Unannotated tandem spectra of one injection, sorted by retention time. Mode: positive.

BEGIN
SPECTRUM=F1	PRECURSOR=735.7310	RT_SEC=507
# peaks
* 88.114 313
* 184.073 646
* 185.077 107
* 264.270 55
* 612.607 21
* 630.622 226
* 648.629 91
* 733.217 19
* 735.733 1000
END

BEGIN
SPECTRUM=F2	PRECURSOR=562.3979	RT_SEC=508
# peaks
* 88.113 197
* 294.000 36
* 378.206 40
* 489.437 23
* 545.288 49
* 562.399 1000
END

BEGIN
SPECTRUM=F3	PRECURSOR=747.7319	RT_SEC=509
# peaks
* 184.072 166
* 185.074 47
* 262.250 40
* 264.267 113
* 282.281 63
* 313.271 30
* 413.262 59
* 431.341 40
* 435.348 23
* 509.375 31
* 600.595 34
* 606.557 359
* 612.610 83
* 630.615 1000
* 630.657 24
* 632.590 32
* 648.628 285
* 649.505 64
END

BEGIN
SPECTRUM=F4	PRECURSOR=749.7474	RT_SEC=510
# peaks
* 100.113 83
* 102.128 115
* 184.071 1000
* 185.077 220
* 265.268 74
* 385.280 147
* 386.268 229
* 608.568 80
* 630.601 65
* 630.630 65
* 631.623 162
* 632.626 193
* 634.590 291
* 650.644 140
* 651.506 198
* 689.500 68
* 747.239 71
* 749.751 274
END

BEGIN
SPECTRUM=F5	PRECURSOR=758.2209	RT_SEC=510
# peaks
* 147.066 14
* 184.073 9
* 207.033 20
* 221.083 40
* 266.996 15
* 281.051 167
* 295.105 7
* 326.965 26
* 341.016 86
* 355.071 58
* 415.030 44
* 429.087 73
* 503.106 112
* 699.455 8
* 699.485 7
* 741.176 10
* 758.219 1000
END

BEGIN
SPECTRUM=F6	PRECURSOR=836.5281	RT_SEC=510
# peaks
* 184.073 170
* 185.077 43
* 420.324 23
* 445.375 14
* 579.274 23
* 651.532 1000
* 653.549 45
* 653.590 12
* 653.620 35
* 695.495 86
* 695.519 42
* 716.463 32
* 735.568 36
* 749.621 21
* 777.528 17
* 777.583 88
* 834.039 12
* 836.520 383
END

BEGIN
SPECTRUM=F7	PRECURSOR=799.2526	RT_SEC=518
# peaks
* 59.064 79
* 149.022 242
* 150.026 57
* 167.034 57
* 184.077 50
* 261.149 53
* 279.157 57
* 280.160 48
* 391.284 1000
* 392.286 756
* 408.320 46
* 651.521 40
* 739.409 39
* 739.562 112
* 740.470 53
* 740.570 267
* 782.571 98
* 799.251 613
END

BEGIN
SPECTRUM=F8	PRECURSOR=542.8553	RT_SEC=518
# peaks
* 125.000 12
* 163.016 14
* 367.193 1000
* 535.384 303
* 542.856 514
END

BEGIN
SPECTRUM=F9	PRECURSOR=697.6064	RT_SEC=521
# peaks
* 59.063 168
* 310.275 7
* 311.295 16
* 577.503 7
* 580.528 22
* 580.554 13
* 582.525 42
* 582.548 13
* 599.508 15
* 679.685 18
* 680.432 14
* 697.607 1000
END

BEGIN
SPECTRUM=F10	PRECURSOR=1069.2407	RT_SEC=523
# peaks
* 863.687 55
* 885.672 1000
* 886.673 346
* 1009.663 830
* 1010.660 441
* 1048.765 30
* 1065.338 35
* 1069.241 333
END

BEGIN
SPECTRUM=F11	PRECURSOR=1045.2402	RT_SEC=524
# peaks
* 184.072 257
* 550.331 72
* 861.653 123
* 885.656 91
* 983.640 198
* 984.654 104
* 985.637 111
* 985.667 64
* 1009.650 77
* 1018.727 65
* 1019.693 84
* 1020.735 727
* 1020.789 84
* 1021.680 68
* 1021.741 725
* 1042.726 1000
* 1043.721 834
* 1045.240 809
END

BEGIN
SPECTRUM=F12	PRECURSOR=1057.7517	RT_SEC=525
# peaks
* 184.073 48
* 550.330 12
* 885.671 83
* 1009.665 93
* 1046.756 1000
* 1047.754 43
* 1057.743 297
END

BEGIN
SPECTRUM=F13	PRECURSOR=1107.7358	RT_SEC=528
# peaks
* 184.073 34
* 1020.734 478
* 1047.768 14
* 1048.766 141
* 1049.766 1000
* 1068.732 23
* 1069.735 32
* 1070.744 11
* 1085.708 11
END

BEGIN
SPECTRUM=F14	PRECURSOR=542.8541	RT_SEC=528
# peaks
* 86.099 10
* 163.019 28
* 367.193 1000
* 368.193 16
* 491.245 30
* 535.384 315
* 542.856 407
END

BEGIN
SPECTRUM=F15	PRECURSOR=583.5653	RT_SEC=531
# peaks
* 57.073 25
* 59.065 119
* 88.111 34
* 88.121 31
* 193.095 23
* 219.184 48
* 289.212 28
* 313.278 920
* 341.304 45
* 413.266 99
* 496.336 36
* 496.357 95
* 535.373 33
* 548.537 38
* 565.552 1000
* 566.425 39
* 566.480 58
* 566.549 232
END

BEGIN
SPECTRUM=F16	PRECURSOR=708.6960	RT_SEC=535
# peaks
* 59.063 91
* 184.075 8
* 264.267 7
* 367.201 9
* 409.332 37
* 411.352 12
* 435.339 10
* 463.373 9
* 542.855 13
* 551.331 7
* 575.505 22
* 603.526 17
* 609.646 7
* 632.633 30
* 650.646 9
* 663.457 20
* 691.736 8
* 708.695 1000
END

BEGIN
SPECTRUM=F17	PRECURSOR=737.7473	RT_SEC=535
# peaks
* 88.114 221
* 179.004 34
* 179.997 32
* 184.074 95
* 185.078 52
* 186.075 28
* 432.292 74
* 579.533 104
* 632.638 161
* 650.633 65
* 677.457 24
* 677.523 29
* 684.566 49
* 702.577 299
* 720.523 35
* 720.553 26
* 720.597 55
* 737.748 1000
END

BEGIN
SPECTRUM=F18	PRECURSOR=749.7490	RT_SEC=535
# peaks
* 184.074 525
* 185.076 75
* 264.269 184
* 266.301 46
* 385.273 94
* 386.272 143
* 433.337 46
* 608.559 85
* 614.626 150
* 630.604 63
* 632.634 1000
* 632.666 60
* 634.578 87
* 650.639 270
* 650.667 58
* 651.525 72
* 732.657 40
* 749.750 445
END

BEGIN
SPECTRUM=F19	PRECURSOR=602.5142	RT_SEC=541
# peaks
* 67.059 7
* 88.113 239
* 209.083 13
* 212.105 20
* 357.062 13
* 367.187 26
* 385.341 22
* 515.429 5
* 537.242 5
* 602.521 1000
END

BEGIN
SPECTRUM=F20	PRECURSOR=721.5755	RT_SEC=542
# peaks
* 59.064 13
* 184.074 32
* 185.083 9
* 314.150 6
* 397.275 88
* 451.212 6
* 579.521 9
* 580.538 40
* 606.555 102
* 623.507 5
* 686.610 9
* 719.208 9
* 721.575 1000
END

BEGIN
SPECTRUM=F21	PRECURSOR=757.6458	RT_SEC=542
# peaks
* 59.063 52
* 100.114 53
* 146.981 40
* 184.074 33
* 552.505 46
* 573.479 37
* 574.491 156
* 575.527 16
* 623.521 19
* 697.482 31
* 697.581 22
* 698.483 289
* 699.599 26
* 755.298 15
* 757.646 1000
END

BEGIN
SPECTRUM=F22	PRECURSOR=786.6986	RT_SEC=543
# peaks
* 88.113 170
* 184.073 571
* 603.527 28
* 645.481 30
* 727.503 43
* 786.700 1000
END

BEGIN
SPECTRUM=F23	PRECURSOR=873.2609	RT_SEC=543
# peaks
* 184.075 528
* 185.078 70
* 409.374 141
* 413.274 30
* 687.621 148
* 688.624 176
* 688.645 44
* 720.517 29
* 784.561 42
* 785.573 42
* 786.606 216
* 790.314 56
* 813.482 57
* 814.455 95
* 837.000 43
* 843.450 58
* 856.583 117
* 873.274 1000
END

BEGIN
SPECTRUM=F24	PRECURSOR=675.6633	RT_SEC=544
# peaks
* 360.353 200
* 640.628 1000
* 658.637 23
* 675.664 122
END

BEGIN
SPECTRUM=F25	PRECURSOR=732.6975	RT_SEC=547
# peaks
* 88.113 122
* 184.073 256
* 185.076 10
* 547.332 14
* 547.349 14
* 591.556 14
* 714.611 8
* 715.562 19
* 732.697 1000
END

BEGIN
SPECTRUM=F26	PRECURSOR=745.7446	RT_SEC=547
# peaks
* 88.077 21
* 88.112 293
* 90.933 11
* 101.112 12
* 102.126 9
* 184.073 172
* 185.070 18
* 185.080 23
* 272.925 19
* 355.279 32
* 575.486 14
* 604.539 35
* 630.560 50
* 646.592 22
* 685.426 90
* 710.668 23
* 743.354 70
* 745.739 1000
END

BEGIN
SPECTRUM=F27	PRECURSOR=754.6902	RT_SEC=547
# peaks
* 88.112 266
* 137.056 13
* 146.980 21
* 362.276 21
* 363.274 10
* 481.383 24
* 549.503 19
* 551.499 25
* 571.456 100
* 571.495 87
* 613.541 74
* 695.466 82
* 695.507 68
* 696.644 21
* 719.574 36
* 754.683 1000
END

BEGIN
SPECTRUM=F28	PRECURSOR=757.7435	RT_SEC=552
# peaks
* 55.058 6
* 83.087 18
* 100.113 298
* 337.242 36
* 338.246 28
* 552.502 7
* 574.488 10
* 696.593 8
* 697.589 119
* 698.484 20
* 755.332 7
* 757.742 1000
END

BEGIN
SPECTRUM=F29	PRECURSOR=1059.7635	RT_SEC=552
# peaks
* 184.073 118
* 887.690 112
* 972.709 140
* 972.742 108
* 972.768 104
* 1000.634 101
* 1001.765 309
* 1001.805 74
* 1011.663 89
* 1011.705 48
* 1041.918 82
* 1046.736 64
* 1047.749 161
* 1047.805 61
* 1048.770 1000
* 1048.826 140
* 1049.773 59
* 1050.773 55
END

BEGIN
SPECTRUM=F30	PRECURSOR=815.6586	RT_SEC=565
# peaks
* 136.118 13
* 149.129 11
* 184.074 78
* 197.082 145
* 198.084 100
* 199.085 52
* 200.087 13
* 232.101 12
* 237.111 14
* 442.303 11
* 605.453 10
* 652.538 13
* 674.525 22
* 728.554 14
* 772.517 11
* 780.628 47
* 798.633 228
* 815.668 1000
END

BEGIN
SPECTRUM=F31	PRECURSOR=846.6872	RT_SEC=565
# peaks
* 184.074 99
* 295.097 8
* 661.568 8
* 661.613 133
* 661.661 6
* 726.618 7
* 744.628 7
* 759.553 8
* 759.577 20
* 786.445 6
* 786.669 15
* 788.616 148
* 796.633 23
* 828.722 13
* 829.856 9
* 846.687 1000
END

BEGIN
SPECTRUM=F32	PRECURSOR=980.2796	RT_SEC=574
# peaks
* 207.032 7
* 221.085 23
* 266.998 5
* 281.051 64
* 291.233 22
* 295.105 11
* 341.018 34
* 347.259 5
* 355.070 57
* 369.122 7
* 415.037 16
* 429.088 93
* 503.107 76
* 655.489 32
* 895.692 7
* 963.255 12
* 963.725 292
* 980.273 1000
END

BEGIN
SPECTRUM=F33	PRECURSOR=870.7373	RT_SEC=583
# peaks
* 184.074 31
* 425.327 22
* 439.339 19
* 453.360 16
* 467.377 14
* 495.410 7
* 523.471 89
* 537.489 22
* 551.503 65
* 680.588 10
* 685.609 23
* 726.512 10
* 783.573 17
* 785.591 37
* 788.540 8
* 810.604 11
* 812.654 14
* 870.730 1000
END

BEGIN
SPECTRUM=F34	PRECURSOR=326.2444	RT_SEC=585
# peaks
* 88.113 1000
* 89.119 51
* 102.129 34
* 107.967 63
* 127.084 41
* 183.098 78
* 197.134 47
* 208.170 34
* 225.165 61
* 239.151 81
* 239.178 47
* 243.127 63
* 265.988 44
* 284.161 57
* 291.193 46
* 308.259 36
* 309.156 31
* 309.222 420
END

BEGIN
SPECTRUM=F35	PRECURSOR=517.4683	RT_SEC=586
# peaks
* 88.114 14
* 123.117 55
* 132.140 8
* 280.173 12
* 323.227 20
* 337.115 8
* 397.248 11
* 434.241 9
* 434.263 15
* 457.284 17
* 473.139 9
* 475.246 12
* 480.934 53
* 482.295 9
* 500.352 25
* 515.832 10
* 515.850 22
* 517.472 1000
END

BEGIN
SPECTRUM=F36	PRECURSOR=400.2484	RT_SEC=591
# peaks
* 74.100 15
* 88.113 1000
* 102.129 27
* 121.064 25
* 165.091 14
* 239.121 12
* 271.154 123
* 276.954 12
* 300.166 18
* 311.294 20
* 321.215 16
* 338.974 12
* 339.967 55
* 340.208 17
* 382.320 19
* 383.238 15
* 383.280 129
* 400.252 441
END

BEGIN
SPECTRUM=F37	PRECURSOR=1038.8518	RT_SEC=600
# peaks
* 88.113 43
* 701.445 14
* 760.519 13
* 810.605 15
* 874.694 13
* 951.764 51
* 953.751 14
* 953.773 21
* 976.785 17
* 985.753 1000
* 1000.760 22
* 1003.763 270
* 1021.684 12
* 1021.715 21
* 1021.817 19
* 1024.743 32
* 1025.757 21
* 1026.731 12
END

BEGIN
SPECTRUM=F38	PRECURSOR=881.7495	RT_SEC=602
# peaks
* 197.080 1000
* 198.085 205
* 231.104 75
* 237.114 73
* 263.127 67
* 653.541 102
* 668.626 70
* 695.503 77
* 696.508 530
* 727.532 79
* 728.588 102
* 762.500 72
* 774.544 141
* 792.561 137
* 794.491 178
* 799.680 203
* 864.696 964
* 875.721 67
END

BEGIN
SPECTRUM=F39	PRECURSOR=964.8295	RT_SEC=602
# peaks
* 59.064 18
* 88.114 73
* 184.071 17
* 291.233 64
* 292.232 24
* 655.473 23
* 656.504 49
* 800.668 16
* 841.832 16
* 904.602 34
* 929.786 34
* 946.831 17
* 947.704 29
* 947.776 26
* 947.811 14
* 947.852 22
* 950.740 14
* 964.821 1000
END

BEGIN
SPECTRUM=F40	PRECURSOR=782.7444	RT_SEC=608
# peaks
* 146.981 12
* 184.073 67
* 211.204 14
* 239.236 11
* 481.423 18
* 495.442 95
* 509.455 1000
* 523.471 790
* 537.488 777
* 551.504 148
* 565.520 50
* 577.521 28
* 599.502 84
* 723.494 130
END

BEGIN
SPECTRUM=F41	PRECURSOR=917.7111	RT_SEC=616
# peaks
* 611.876 49
* 611.911 11
* 612.884 1000
* 613.892 586
* 614.895 37
* 857.680 12
* 901.727 23
END

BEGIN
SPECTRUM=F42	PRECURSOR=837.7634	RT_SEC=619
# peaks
* 59.062 18
* 184.072 34
* 185.077 15
* 552.518 18
* 563.499 44
* 564.497 27
* 566.515 16
* 575.507 27
* 578.523 47
* 581.514 15
* 651.541 17
* 652.537 223
* 654.571 13
* 696.483 13
* 696.511 43
* 736.551 25
* 835.063 13
* 837.757 1000
END

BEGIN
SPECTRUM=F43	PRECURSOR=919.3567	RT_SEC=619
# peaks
* 612.883 29
* 613.891 363
* 614.894 581
* 615.901 42
* 916.428 10
* 919.353 1000
END

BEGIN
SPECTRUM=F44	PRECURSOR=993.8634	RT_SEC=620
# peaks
* 88.108 21
* 88.118 42
* 184.072 36
* 829.709 86
* 853.726 340
* 933.689 126
* 976.783 47
* 993.861 1000
END

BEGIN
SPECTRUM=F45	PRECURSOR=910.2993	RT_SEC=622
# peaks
* 565.523 15
* 575.501 32
* 575.523 9
* 577.517 25
* 601.522 36
* 603.535 10
* 605.841 140
* 606.846 187
* 607.855 155
* 608.857 129
* 608.901 9
* 609.865 113
* 610.875 86
* 611.886 47
* 612.886 36
* 725.540 10
* 907.415 9
* 910.301 1000
END

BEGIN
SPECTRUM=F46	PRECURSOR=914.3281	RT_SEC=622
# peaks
* 608.860 32
* 609.865 340
* 610.872 364
* 611.878 284
* 612.884 170
* 613.891 79
* 614.898 9
* 911.403 7
* 914.326 1000
END

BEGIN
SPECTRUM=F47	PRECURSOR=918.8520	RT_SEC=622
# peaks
* 612.885 96
* 613.891 1000
* 614.896 363
* 615.896 20
* 918.845 52
END

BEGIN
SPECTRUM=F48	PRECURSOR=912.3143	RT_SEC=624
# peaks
* 606.847 28
* 607.856 283
* 608.862 329
* 609.868 301
* 610.874 220
* 611.880 162
* 612.886 108
* 613.893 42
* 909.405 10
* 912.314 1000
END

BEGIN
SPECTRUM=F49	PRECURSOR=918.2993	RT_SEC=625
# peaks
* 611.909 58
* 612.886 356
* 613.892 1000
* 614.900 336
* 615.523 51
* 615.897 75
* 915.421 50
END

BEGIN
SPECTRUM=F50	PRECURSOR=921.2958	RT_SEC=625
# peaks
* 611.878 5
* 612.887 7
* 613.894 32
* 614.896 104
* 615.899 163
* 616.903 140
* 617.906 5
* 632.855 7
* 633.861 7
* 918.364 12
* 921.304 1000
END

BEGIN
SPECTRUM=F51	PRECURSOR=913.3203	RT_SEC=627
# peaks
* 607.854 28
* 608.861 264
* 609.867 312
* 610.873 259
* 611.879 179
* 612.886 109
* 613.890 51
* 614.897 8
* 910.401 10
* 913.320 1000
END

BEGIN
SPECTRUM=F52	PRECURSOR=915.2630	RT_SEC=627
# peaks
* 609.868 107
* 610.873 937
* 611.880 1000
* 612.886 663
* 613.892 252
* 614.888 47
* 912.415 24
END

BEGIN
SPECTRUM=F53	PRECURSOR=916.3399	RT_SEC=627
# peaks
* 610.872 75
* 611.878 539
* 612.885 532
* 613.891 242
* 614.895 30
* 913.412 13
* 916.336 1000
END

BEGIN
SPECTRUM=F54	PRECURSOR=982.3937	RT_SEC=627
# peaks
* 88.113 131
* 100.112 35
* 357.076 39
* 429.087 23
* 505.118 19
* 613.902 21
* 696.499 22
* 897.350 17
* 897.760 17
* 922.259 42
* 922.306 59
* 923.305 63
* 924.301 101
* 924.331 130
* 946.800 34
* 965.733 161
* 965.817 35
* 982.391 1000
END

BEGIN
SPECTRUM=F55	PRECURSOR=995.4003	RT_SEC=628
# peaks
* 88.114 130
* 100.110 9
* 100.121 27
* 102.131 18
* 184.074 18
* 373.218 9
* 545.510 103
* 546.006 31
* 912.480 13
* 913.218 13
* 995.392 1000
END

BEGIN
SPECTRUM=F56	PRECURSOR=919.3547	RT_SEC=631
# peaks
* 612.885 24
* 613.892 284
* 614.895 521
* 615.899 33
* 916.419 8
* 919.354 1000
END

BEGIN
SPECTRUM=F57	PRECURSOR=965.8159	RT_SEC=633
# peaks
* 291.234 43
* 327.231 102
* 579.536 61
* 617.517 158
* 643.522 113
* 878.563 54
* 880.720 45
* 880.754 45
* 881.745 87
* 882.751 180
* 883.763 1000
* 883.807 63
* 905.715 568
* 905.776 201
* 907.731 76
* 907.782 379
* 921.736 113
* 921.771 101
END

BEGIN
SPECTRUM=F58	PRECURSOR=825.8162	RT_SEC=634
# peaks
* 523.471 39
* 524.476 57
* 551.503 510
* 552.507 1000
* 579.537 25
* 580.531 80
* 686.679 21
* 752.726 72
* 823.156 15
END

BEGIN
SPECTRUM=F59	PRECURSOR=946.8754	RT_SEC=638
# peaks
* 88.113 68
* 184.073 49
* 609.871 24
* 610.876 34
* 611.880 30
* 612.867 13
* 612.893 15
* 641.922 43
* 642.931 76
* 643.934 76
* 644.953 21
* 645.943 10
* 808.807 10
* 823.799 28
* 825.814 10
* 911.850 16
* 928.893 14
* 946.875 1000
END

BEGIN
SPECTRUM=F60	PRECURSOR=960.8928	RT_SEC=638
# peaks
* 100.113 42
* 102.129 42
* 613.548 44
* 614.555 43
* 615.556 72
* 637.563 47
* 638.555 48
* 673.511 98
* 691.519 43
* 788.663 49
* 828.671 83
* 900.757 74
* 925.788 926
* 942.922 53
* 943.797 1000
* 957.738 44
END

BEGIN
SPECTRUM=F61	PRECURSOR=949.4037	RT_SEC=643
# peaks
* 88.112 62
* 100.114 72
* 612.868 48
* 612.896 105
* 613.883 82
* 644.941 424
* 645.925 74
* 645.952 209
* 798.783 21
* 825.814 134
* 825.835 60
* 826.800 51
* 826.826 43
* 864.529 22
* 883.747 33
* 889.738 22
* 933.769 48
* 949.401 1000
END

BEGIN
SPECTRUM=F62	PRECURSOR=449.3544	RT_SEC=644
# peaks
* 59.063 1000
* 88.115 78
* 89.117 12
* 102.128 96
* 223.069 12
* 328.999 15
* 350.358 41
* 366.206 48
* 368.344 54
* 389.153 16
* 414.302 20
* 414.343 28
END

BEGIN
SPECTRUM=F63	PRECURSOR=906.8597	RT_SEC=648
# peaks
* 577.520 49
* 578.522 100
* 579.525 115
* 580.539 44
* 581.540 31
* 603.534 145
* 604.537 545
* 605.543 911
* 606.555 842
* 607.557 1000
* 608.571 27
* 609.571 37
* 631.566 38
* 632.565 119
* 633.572 154
* 889.803 60
END

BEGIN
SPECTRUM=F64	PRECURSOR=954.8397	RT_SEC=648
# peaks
* 287.233 13
* 341.308 8
* 580.550 8
* 607.560 39
* 625.512 10
* 627.531 19
* 633.579 129
* 653.543 94
* 655.571 17
* 681.581 9
* 871.769 44
* 872.774 709
* 907.622 9
* 937.677 8
* 937.751 12
* 937.822 53
* 954.839 1000
END

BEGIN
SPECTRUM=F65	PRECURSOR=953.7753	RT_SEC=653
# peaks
* 102.128 21
* 601.517 12
* 871.772 1000
* 953.771 558
END

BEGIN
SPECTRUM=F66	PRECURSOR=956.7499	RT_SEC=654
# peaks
* 579.535 22
* 601.515 23
* 607.568 11
* 629.551 11
* 655.569 32
* 657.582 11
* 659.597 10
* 683.597 13
* 871.771 1000
* 874.781 33
* 939.833 26
* 956.748 782
END

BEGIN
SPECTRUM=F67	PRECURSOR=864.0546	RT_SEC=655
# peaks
* 536.536 18
* 563.536 309
* 564.540 481
* 566.568 33
* 575.499 14
* 576.510 19
* 577.519 99
* 578.518 168
* 579.538 18
* 580.528 31
* 589.551 367
* 590.559 1000
* 591.577 29
* 592.567 61
* 845.798 17
* 846.783 137
* 846.815 89
* 861.050 17
END

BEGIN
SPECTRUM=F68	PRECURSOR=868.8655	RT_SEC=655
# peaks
* 579.534 269
* 580.537 914
* 581.541 1000
END

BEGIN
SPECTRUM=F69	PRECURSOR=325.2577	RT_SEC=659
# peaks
* 59.063 45
* 84.081 64
* 88.113 1000
* 102.133 34
* 139.017 34
* 180.176 53
* 181.058 46
* 196.147 64
* 198.158 32
* 208.168 51
* 223.102 79
* 223.117 92
* 224.107 48
* 238.158 136
* 242.187 106
* 264.993 68
* 290.172 48
* 308.167 50
END

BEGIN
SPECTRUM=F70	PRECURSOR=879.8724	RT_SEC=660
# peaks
* 184.074 9
* 577.508 6
* 578.515 12
* 579.526 8
* 580.527 8
* 606.546 11
* 651.538 12
* 724.697 8
* 792.552 13
* 797.777 17
* 806.776 31
* 879.862 1000
END

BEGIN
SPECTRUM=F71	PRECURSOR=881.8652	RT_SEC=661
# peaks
* 551.504 7
* 552.502 9
* 579.533 157
* 580.537 296
* 593.550 14
* 594.552 29
* 607.564 56
* 608.568 119
* 636.597 5
* 808.785 14
* 881.853 1000
END

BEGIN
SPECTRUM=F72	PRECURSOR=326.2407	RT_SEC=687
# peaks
* 84.083 38
* 88.113 1000
* 89.116 65
* 102.129 77
* 107.966 49
* 181.015 34
* 225.155 42
* 239.151 117
* 241.194 79
* 265.950 76
* 266.979 36
* 267.156 34
* 284.194 69
* 291.200 37
* 309.167 45
* 309.196 38
* 309.225 216
* 309.264 35
END

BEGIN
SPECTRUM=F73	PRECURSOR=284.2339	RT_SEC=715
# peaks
* 88.113 1000
* 102.130 58
* 114.964 82
* 127.087 47
* 133.090 63
* 163.971 52
* 179.995 63
* 197.130 77
* 199.180 124
* 239.150 203
* 242.149 52
* 249.145 54
* 249.186 85
* 266.191 73
* 267.145 185
* 267.183 126
* 267.235 81
* 284.234 550
END

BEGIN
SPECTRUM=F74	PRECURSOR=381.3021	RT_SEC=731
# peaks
* 88.113 170
* 102.129 175
* 103.131 51
* 255.017 23
* 259.948 19
* 260.957 85
* 279.094 36
* 280.098 116
* 280.164 23
* 280.204 56
* 320.950 110
* 320.996 46
* 321.030 33
* 321.206 44
* 363.003 28
* 363.311 23
* 364.311 35
* 381.299 1000
END

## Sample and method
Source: Mus musculus
Study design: Lipidomics of plasma, kidney, sciatic nerve and retina from control (db/m) and diabetic (db/db) mice. The study compares diabetic with control animals within each tissue to look at microvascular complications.
Genotype: db/m
Enos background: +/+
Health: control
Material: retina
Dataset: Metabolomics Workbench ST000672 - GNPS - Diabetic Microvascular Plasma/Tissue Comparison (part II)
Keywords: Metabolomics Workbench, ST000672, MS analysis
